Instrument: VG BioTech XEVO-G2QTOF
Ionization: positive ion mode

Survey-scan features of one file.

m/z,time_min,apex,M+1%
251.198,8.70,1.9e2,-
437.263,8.70,1.2e2,-
113.017,8.71,3.2e2,-
110.018,8.71,1.7e2,-
227.200,8.71,1.7e2,-
130.010,8.71,1.7e2,-
169.976,8.71,1.9e2,-
147.930,8.71,2.1e2,-
94.045,8.71,1.6e2,-
186.979,8.72,3.4e2,-
223.984,8.72,2.0e2,-
223.994,8.72,1.4e2,-
130.053,8.72,2.0e2,-
297.244,8.72,1.9e2,-
190.955,8.73,2.0e2,-
469.255,8.73,1.8e2,-
186.982,8.73,2.2e2,-
523.270,8.73,1.5e2,-
169.087,8.73,1.4e2,-
128.952,8.73,1.4e2,-
213.185,8.74,2.2e2,-
281.247,8.74,1.9e2,-
297.250,8.74,1.7e2,-
85.077,8.74,1.3e2,-
279.228,8.74,2.7e2,-
130.047,8.74,1.4e2,-
469.262,8.74,1.3e2,-
91.503,8.75,2.5e2,-
147.933,8.75,1.8e2,-
131.532,8.75,1.7e2,-
178.991,8.76,1.6e2,-
188.959,8.77,1.8e2,-
153.127,8.77,1.4e2,-
112.516,8.77,2.7e2,-
141.985,8.77,2.3e2,-
141.980,8.77,1.8e2,-
195.997,8.77,1.6e2,-
85.076,8.77,1.5e2,-
353.203,8.78,1.3e2,-
186.983,8.79,2.3e2,-
297.238,8.79,1.6e2,-
437.269,8.79,1.3e2,-
90.502,8.79,2.6e2,-
171.151,8.79,1.8e2,-
131.535,8.79,1.7e2,-
140.998,8.79,1.3e2,-
132.530,8.79,1.4e2,-
160.980,8.79,1.2e2,-
113.015,8.80,4.3e2,-
156.988,8.80,3.2e2,-
213.183,8.80,1.8e2,-
163.034,8.80,1.6e2,-
148.059,8.81,1.7e2,-
251.203,8.81,1.5e2,-
130.007,8.81,1.3e2,-
158.002,8.82,2.8e2,-
169.085,8.82,1.5e2,-
353.206,8.82,1.3e2,-
279.236,8.82,2.0e2,-
141.982,8.82,1.9e2,-
295.223,8.82,1.3e2,-
110.020,8.85,2.9e2,-
156.991,8.85,2.4e2,-
147.930,8.85,1.3e2,-
281.246,8.86,2.6e2,-
163.040,8.86,3.1e2,-
223.986,8.86,1.6e2,-
195.991,8.86,1.3e2,-
112.520,8.87,4.2e2,-
113.018,8.87,3.5e2,-
131.532,8.87,2.3e2,-
106.082,8.87,1.3e2,-
158.960,8.87,3.3e2,-
186.981,8.87,3.3e2,-
158.964,8.87,2.7e2,-
157.999,8.87,1.8e2,-
130.051,8.88,1.3e2,-
113.015,8.89,2.7e2,-
110.018,8.89,1.7e2,-
112.516,8.90,2.3e2,-
141.988,8.90,1.4e2,-
297.240,8.90,2.6e2,-
112.522,8.91,2.5e2,-
131.534,8.91,1.4e2,-
113.017,8.91,3.5e2,-
147.932,8.91,1.7e2,-
115.963,8.91,1.4e2,-
279.232,8.92,3.5e2,-
281.248,8.92,2.5e2,-
131.530,8.92,1.4e2,-
91.503,8.93,2.7e2,-
156.989,8.93,2.5e2,-
284.909,8.93,1.7e2,-
188.957,8.94,2.5e2,-
227.205,8.94,1.8e2,-
110.021,8.94,2.7e2,-
277.222,8.94,2.0e2,-
91.500,8.94,1.7e2,-
127.040,8.94,1.4e2,-
158.988,8.94,1.2e2,-
102.034,8.94,1.4e2,-
241.221,8.96,1.7e2,-
114.016,8.97,1.6e2,-
112.524,8.97,1.5e2,-
169.087,8.98,1.5e2,-
279.225,8.98,1.4e2,-
130.048,8.98,1.8e2,-
153.128,8.98,1.7e2,-
169.974,8.98,1.3e2,-
158.002,8.99,2.2e2,-
158.963,8.99,2.2e2,-
277.216,8.99,3.6e2,-
91.506,8.99,1.8e2,-
140.995,9.00,1.9e2,-
165.986,9.00,1.5e2,-
156.989,9.02,2.0e2,-
149.930,9.02,1.4e2,-
163.038,9.03,3.2e2,-
281.250,9.03,2.0e2,-
158.985,9.03,1.3e2,-
435.254,9.03,2.2e2,-
130.008,9.03,1.4e2,-
498.316,9.03,1.5e2,-
255.234,9.04,1.6e2,-
85.075,9.04,1.5e2,-
353.209,9.04,1.3e2,-
498.327,9.04,1.4e2,-
251.189,9.05,1.5e2,-
109.522,9.05,1.4e2,-
284.338,9.06,3.3e2,-
90.510,9.07,3.3e2,-
141.983,9.08,2.5e2,-
160.981,9.08,1.8e2,-
149.933,9.08,1.4e2,-
284.326,9.08,3.2e2,-
112.517,9.08,2.1e2,-
148.061,9.08,1.9e2,-
91.499,9.08,1.5e2,-
158.964,9.08,1.6e2,-
131.534,9.09,3.3e2,-
188.958,9.09,2.5e2,-
151.036,9.09,1.6e2,-
85.078,9.09,1.4e2,-
101.070,9.09,1.8e2,-
147.930,9.09,1.8e2,-
110.020,9.10,2.6e2,-
190.957,9.10,1.7e2,-
479.292,9.10,3.1e2,-
171.149,9.10,1.7e2,-
279.235,9.10,2.4e2,-
223.988,9.10,1.9e2,-
284.332,9.11,4.2e2,-
284.327,9.13,2.4e2,-
109.522,9.14,1.6e2,-
156.987,9.14,1.6e2,-
140.995,9.15,2.7e2,-
255.232,9.15,1.7e2,-
279.229,9.16,2.4e2,-
132.532,9.16,1.8e2,-
85.076,9.16,1.6e2,-
281.249,9.16,1.7e2,-
353.279,9.19,1.7e2,32
284.336,9.19,2.3e2,-
261.222,9.19,1.7e2,-
223.986,9.19,1.4e2,-
104.109,9.19,1.3e2,-
91.503,9.20,2.5e2,-
353.263,9.20,3.8e2,-
186.981,9.20,3.0e2,-
223.991,9.20,1.4e2,-
200.203,9.20,1.4e2,-
353.270,9.20,4.8e2,-
163.038,9.21,3.8e2,-
335.257,9.22,1.3e2,-
113.016,9.22,3.8e2,-
158.002,9.22,2.2e2,-
156.990,9.22,1.8e2,-
147.927,9.22,1.4e2,-
281.245,9.23,1.7e2,-
284.912,9.23,2.4e2,-
114.017,9.23,1.6e2,-
520.352,9.24,1.4e2,-
140.995,9.24,2.0e2,-
279.230,9.24,2.4e2,-
148.062,9.25,2.8e2,-
158.963,9.25,2.7e2,-
131.533,9.25,2.6e2,-
163.036,9.25,2.5e2,-
186.956,9.25,1.3e2,-
255.234,9.26,1.6e2,-
91.504,9.26,1.5e2,-
130.049,9.26,2.5e2,-
188.957,9.27,2.5e2,-
281.243,9.27,1.8e2,-
94.044,9.27,1.5e2,-
213.184,9.28,1.3e2,-
112.519,9.28,3.9e2,-
223.988,9.28,1.8e2,-
163.039,9.28,3.3e2,-
284.328,9.28,1.3e2,-
169.086,9.29,1.4e2,-
355.101,9.29,1.3e2,-
377.320,9.29,1.4e2,-
156.992,9.30,2.4e2,-
182.959,9.30,1.9e2,-
171.146,9.30,1.7e2,-
158.003,9.30,1.3e2,-
1104.075,9.30,1.3e2,-
479.295,9.30,2.4e2,-
111.517,9.32,2.0e2,-
153.129,9.33,1.5e2,-
326.371,9.36,1.9e2,-
195.992,9.36,1.8e2,-
284.907,9.36,1.4e2,-
151.035,9.36,1.7e2,-
169.088,9.36,1.3e2,-
156.988,9.37,2.4e2,-
102.034,9.37,2.1e2,-
148.062,9.37,1.9e2,-
147.930,9.38,2.0e2,-
149.932,9.38,1.6e2,-
290.609,9.38,1.3e2,-
241.221,9.39,1.4e2,-
178.991,9.39,1.2e2,-
110.020,9.39,2.5e2,-
141.984,9.39,1.5e2,-
163.039,9.40,4.3e2,-
255.235,9.40,2.5e2,-
279.228,9.40,2.3e2,-
156.988,9.41,2.8e2,-
158.961,9.41,2.2e2,-
91.503,9.41,2.1e2,-
132.533,9.41,1.8e2,-
353.269,9.41,2.1e2,-
113.019,9.42,2.4e2,-
109.521,9.42,1.7e2,-
142.991,9.42,1.7e2,-
131.532,9.42,2.5e2,-
147.933,9.43,1.9e2,-
279.232,9.43,1.9e2,-
255.231,9.44,2.3e2,-
130.049,9.45,2.5e2,-
284.910,9.45,2.0e2,-
195.994,9.45,1.7e2,-
112.517,9.46,2.5e2,-
141.982,9.46,2.6e2,-
148.061,9.46,2.3e2,-
190.959,9.46,2.1e2,-
279.228,9.47,2.8e2,-
169.086,9.47,1.6e2,-
113.016,9.47,4.0e2,-
281.251,9.47,1.7e2,-
160.980,9.48,1.8e2,-
106.086,9.48,1.3e2,-
188.957,9.49,1.9e2,-
114.015,9.49,1.4e2,-
130.052,9.49,1.4e2,-
169.083,9.50,1.7e2,-
171.146,9.50,1.4e2,-
149.928,9.52,2.4e2,-
281.247,9.52,2.4e2,-
130.047,9.52,1.8e2,-
151.034,9.52,1.6e2,-
158.961,9.53,2.1e2,-
85.075,9.53,1.5e2,-
195.990,9.53,1.4e2,-
131.535,9.54,2.6e2,-
190.955,9.54,2.2e2,-
147.930,9.54,1.6e2,-
140.995,9.54,2.6e2,-
156.993,9.55,1.5e2,-
143.956,9.55,1.3e2,-
91.503,9.55,3.0e2,-
130.050,9.55,1.8e2,-
255.231,9.56,3.0e2,-
149.929,9.56,1.4e2,-
256.916,9.56,1.3e2,-
163.037,9.56,3.6e2,-
279.231,9.56,3.0e2,-
223.982,9.57,1.6e2,-
195.991,9.58,1.5e2,-
281.254,9.58,1.3e2,-
160.982,9.59,1.7e2,-
354.414,9.59,4.7e2,-
182.958,9.60,1.3e2,-
158.959,9.60,1.7e2,-
223.987,9.61,2.6e2,-
131.535,9.61,2.2e2,-
284.914,9.61,2.1e2,-
156.992,9.61,2.5e2,-
281.248,9.62,3.4e2,-
94.044,9.62,1.4e2,-
190.957,9.62,1.8e2,-
85.078,9.62,1.6e2,-
295.228,9.63,1.6e2,-
149.928,9.63,2.4e2,-
131.532,9.63,2.4e2,-
279.236,9.63,2.4e2,-
151.037,9.63,1.4e2,-
141.982,9.64,2.4e2,-
156.988,9.64,2.3e2,-
195.997,9.64,1.7e2,-
281.243,9.64,1.4e2,-
284.906,9.64,1.5e2,-
111.524,9.64,2.1e2,-
223.992,9.64,2.0e2,-
381.079,9.65,2.0e2,-
169.087,9.66,1.6e2,-
190.960,9.66,1.6e2,-
279.229,9.67,2.3e2,-
110.022,9.67,1.8e2,-
158.962,9.68,1.8e2,-
178.988,9.68,1.3e2,-
85.077,9.70,2.2e2,-
140.995,9.71,2.1e2,-
165.982,9.71,1.3e2,-
131.535,9.72,2.0e2,-
114.018,9.72,1.6e2,-
281.251,9.72,2.4e2,-
354.402,9.73,2.4e2,-
297.241,9.73,1.3e2,-
281.246,9.74,1.8e2,-
223.987,9.74,2.9e2,-
284.914,9.74,1.8e2,-
147.929,9.74,1.7e2,-
163.039,9.76,3.0e2,-
141.986,9.76,1.9e2,-
255.231,9.76,3.8e2,-
151.033,9.76,1.4e2,-
160.983,9.77,1.8e2,-
335.204,9.77,1.8e2,-
149.930,9.77,2.6e2,-
223.992,9.77,1.9e2,-
190.958,9.77,1.9e2,-
188.961,9.77,1.5e2,-
113.517,9.77,1.3e2,-
185.992,9.78,1.3e2,-
335.192,9.78,1.3e2,-
297.240,9.78,1.3e2,-
130.053,9.79,1.6e2,-
354.403,9.79,1.3e2,-
91.502,9.79,3.6e2,-
141.983,9.79,2.3e2,-
354.414,9.79,2.0e2,-
85.076,9.80,1.3e2,-
156.989,9.80,2.3e2,-
110.021,9.80,1.3e2,-
223.987,9.80,3.0e2,-
256.915,9.80,1.4e2,-
91.504,9.81,3.1e2,-
279.233,9.81,1.8e2,-
147.931,9.82,2.7e2,-
281.252,9.82,2.1e2,-
277.183,9.82,1.2e2,-
186.982,9.83,4.7e2,-
112.518,9.83,3.5e2,-
110.020,9.83,2.3e2,-
399.250,9.83,1.8e2,-
158.962,9.83,1.7e2,-
130.048,9.84,2.1e2,-
148.059,9.84,1.9e2,-
106.087,9.84,1.4e2,-
223.983,9.85,1.7e2,-
158.959,9.87,2.0e2,-
190.955,9.88,1.3e2,-
522.361,9.88,4.5e2,26
101.070,9.88,1.6e2,-
129.055,9.88,1.3e2,-
85.075,9.89,1.6e2,-
114.017,9.89,1.6e2,-
256.917,9.89,1.6e2,-
151.038,9.89,1.3e2,-
283.261,9.89,1.6e2,-
130.049,9.90,2.3e2,-
188.957,9.90,1.9e2,-
99.512,9.90,1.7e2,-
171.153,9.90,1.3e2,-
182.963,9.90,1.3e2,-
497.340,9.90,2.4e2,-
255.229,9.91,3.1e2,-
169.086,9.91,1.4e2,-
109.521,9.91,1.3e2,-
147.933,9.91,1.8e2,-
354.411,9.91,1.3e2,-
496.327,9.92,2.3e2,-
141.985,9.92,2.3e2,-
171.146,9.92,1.6e2,-
496.347,9.92,2.2e2,-
223.984,9.92,2.1e2,-
281.251,9.92,1.6e2,-
131.533,9.93,3.5e2,-
148.063,9.94,1.7e2,-
497.334,9.94,1.2e2,-
158.989,9.94,1.3e2,-
297.237,9.95,1.4e2,-
163.035,9.95,2.1e2,-
256.912,9.95,1.4e2,-
186.979,9.96,3.4e2,-
283.265,9.96,2.2e2,-
140.996,9.96,1.7e2,-
